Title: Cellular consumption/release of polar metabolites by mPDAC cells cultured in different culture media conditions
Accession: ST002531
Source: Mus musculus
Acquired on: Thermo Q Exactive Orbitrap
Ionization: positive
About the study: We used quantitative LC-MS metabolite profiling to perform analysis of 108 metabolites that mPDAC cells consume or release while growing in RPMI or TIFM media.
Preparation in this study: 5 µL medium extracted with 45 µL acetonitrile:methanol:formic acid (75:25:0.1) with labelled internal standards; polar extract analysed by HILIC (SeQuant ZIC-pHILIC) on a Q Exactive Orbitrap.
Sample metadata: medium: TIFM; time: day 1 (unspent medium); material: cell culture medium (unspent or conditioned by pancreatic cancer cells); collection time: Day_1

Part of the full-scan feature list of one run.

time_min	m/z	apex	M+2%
4.34	181.139	5.1e4	-
4.34	213.094	4.0e4	-
4.34	413.267	3.8e4	-
4.36	105.043	8.1e5	-
4.36	209.103	3.1e5	-
4.36	302.148	1.3e5	-
4.36	77.070	1.1e5	-
4.36	156.999	8.5e4	-
4.36	247.124	7.5e4	-
4.36	315.159	7.4e4	-
4.36	381.298	6.9e4	-
4.36	226.149	5.8e4	-
4.36	250.052	5.7e4	-
4.36	216.124	5.4e4	-
4.36	360.324	4.9e4	-
4.36	200.092	4.4e4	-
4.36	154.061	4.2e4	-
4.36	191.104	4.1e4	-
4.36	137.108	3.9e4	-
4.38	261.122	6.4e5	-
4.38	226.129	3.0e5	-
4.38	113.035	2.2e5	-
4.38	136.043	1.1e5	-
4.38	212.106	6.7e4	-
4.38	195.088	6.4e4	-
4.38	424.004	5.7e4	-
4.38	353.267	5.5e4	-
4.38	264.160	5.4e4	-
4.38	120.066	4.1e4	-
4.38	277.096	3.8e4	-
4.40	275.104	8.9e4	-
4.40	405.200	7.3e4	-
4.40	239.150	5.2e4	-
4.40	196.081	4.3e4	-
4.40	260.129	4.2e4	-
4.40	180.087	3.8e4	-
4.42	156.088	2.0e5	-
4.42	145.098	1.1e5	-
4.42	212.085	8.2e4	-
4.42	319.052	8.1e4	-
4.42	147.081	7.0e4	-
4.42	218.139	5.5e4	-
4.42	103.087	5.1e4	-
4.42	335.159	4.3e4	-
4.42	316.189	3.8e4	-
4.44	205.074	1.0e5	-
4.44	214.100	7.5e4	-
4.44	200.129	5.7e4	-
4.44	231.084	4.9e4	-
4.44	154.123	4.6e4	-
4.46	206.082	2.3e5	-
4.46	219.135	2.1e5	-
4.46	281.202	1.1e5	-
4.46	237.137	1.1e5	-
4.46	494.212	9.0e4	-
4.46	197.151	4.7e4	-
4.46	167.093	4.3e4	-
4.46	154.087	3.8e4	-
4.46	365.208	3.7e4	-
4.48	207.024	2.2e5	-
4.48	130.065	1.4e5	-
4.48	283.110	1.2e5	-
4.48	281.123	7.8e4	-
4.48	386.101	6.8e4	-
4.48	198.135	6.2e4	-
4.48	104.067	5.7e4	-
4.48	405.108	4.2e4	-
4.50	278.138	5.6e5	-
4.50	323.175	1.1e5	-
4.50	163.098	9.0e4	-
4.50	281.116	6.8e4	-
4.50	465.075	4.6e4	-
4.50	250.179	4.6e4	-
4.50	638.015	4.5e4	-
4.50	244.119	4.5e4	-
4.52	282.127	7.1e5	-
4.52	387.097	2.5e5	-
4.52	285.127	2.1e5	-
4.52	212.106	4.5e4	-
4.52	102.092	4.1e4	-
4.52	362.181	4.1e4	-
4.54	181.109	7.9e5	-
4.54	70.780	8.3e4	-
4.54	326.197	6.5e4	-
4.54	159.501	5.3e4	-
4.54	372.078	4.4e4	-
4.54	145.061	4.4e4	-
4.54	294.207	4.1e4	-
4.54	269.101	4.1e4	-
4.54	309.120	4.1e4	-
4.56	283.107	2.0e5	-
4.56	378.072	8.4e4	-
4.56	277.135	4.0e4	-
4.58	328.131	1.4e5	-
4.58	177.124	9.5e4	-
4.58	284.128	5.7e4	-
4.58	243.135	4.2e4	-
4.60	183.116	6.4e4	-
4.60	120.056	5.7e4	-
4.60	145.067	4.8e4	-
